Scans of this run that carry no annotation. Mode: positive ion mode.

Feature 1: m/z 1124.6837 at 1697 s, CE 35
strong (>30%): 1065.642 1066.610
medium (5-30%): 994.562 995.554 1105.685 1106.662
weak (<5%): 1096.720

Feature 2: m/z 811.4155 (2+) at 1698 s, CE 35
strong (>30%): 680.512 736.643
medium (5-30%): 666.170 679.811 722.662 737.548 788.169 793.598 802.100 1065.488 1164.612 1165.581 1221.561 1222.590
weak (<5%): 727.721 789.046 1066.509

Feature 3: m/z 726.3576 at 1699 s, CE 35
strong (>30%): 595.265 596.378 609.351 627.411 707.804
medium (5-30%): 328.869 334.241 371.267 429.181 445.477 450.360 472.097 514.450 542.554 579.237 610.650 612.445 628.701 664.379 696.295 706.792 717.132

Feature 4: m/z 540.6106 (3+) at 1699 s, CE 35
strong (>30%): 314.300 327.315 511.539 513.167 522.866 525.759 697.849
medium (5-30%): 378.087 379.235 426.194 439.147 448.493 483.272 486.412 497.644 502.842 626.337 736.567 807.998 824.483 936.260 1065.398

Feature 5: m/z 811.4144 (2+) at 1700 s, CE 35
strong (>30%): 680.118 736.333 737.027
medium (5-30%): 666.128 681.045 722.687 727.821 788.144 789.071 793.274 794.121 994.542 1065.538 1066.498 1164.561 1165.595 1221.540 1222.515
weak (<5%): 737.875 801.479 802.180 1166.746

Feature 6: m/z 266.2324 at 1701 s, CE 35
strong (>30%): 202.038 238.006 249.001
medium (5-30%): 166.038 167.068 174.023 250.032 250.990

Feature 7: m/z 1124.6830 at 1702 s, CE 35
strong (>30%): 1065.639 1066.588
medium (5-30%): 994.542 995.613 1105.649 1106.607
weak (<5%): 1096.622

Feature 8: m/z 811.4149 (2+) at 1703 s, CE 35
strong (>30%): 680.101 736.405 737.044 788.107
medium (5-30%): 666.072 680.981 722.663 723.480 788.968 793.695 801.637 994.443 1065.467 1066.528 1164.527 1165.510 1166.588 1221.584 1222.563
weak (<5%): 727.716 737.885 792.776

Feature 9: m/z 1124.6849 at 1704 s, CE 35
strong (>30%): 1065.792 1066.690
medium (5-30%): 995.688 1105.720 1106.705
weak (<5%): 994.578 1038.666

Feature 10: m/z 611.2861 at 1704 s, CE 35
strong (>30%): 397.331 398.322 448.251 449.230 578.221
medium (5-30%): 195.103 196.142 236.189 365.265 366.254 368.258 369.286 399.343 436.241 437.202 450.293 579.286

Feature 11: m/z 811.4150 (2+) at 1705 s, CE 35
strong (>30%): 680.480 736.320 737.028
medium (5-30%): 666.093 679.851 722.671 727.732 788.247 789.028 793.231 1065.519 1066.466 1164.582 1165.572 1166.709 1221.683 1222.649
weak (<5%): 801.700 994.447

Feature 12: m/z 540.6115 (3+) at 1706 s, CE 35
strong (>30%): 297.315 327.299 395.436 422.123 453.997 495.095 507.146 509.799 522.775 523.390 728.245 736.554 744.934
medium (5-30%): 199.195 269.096 365.437 384.921 505.718 511.924

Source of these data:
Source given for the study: Brassica oleracea var. capitata
MS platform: LTQ-FT (Thermo Fisher Scientific)
Run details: cultivar: Satsuki Jouou; organism: Brassica oleracea var. capitata; tissue: leaf
Title: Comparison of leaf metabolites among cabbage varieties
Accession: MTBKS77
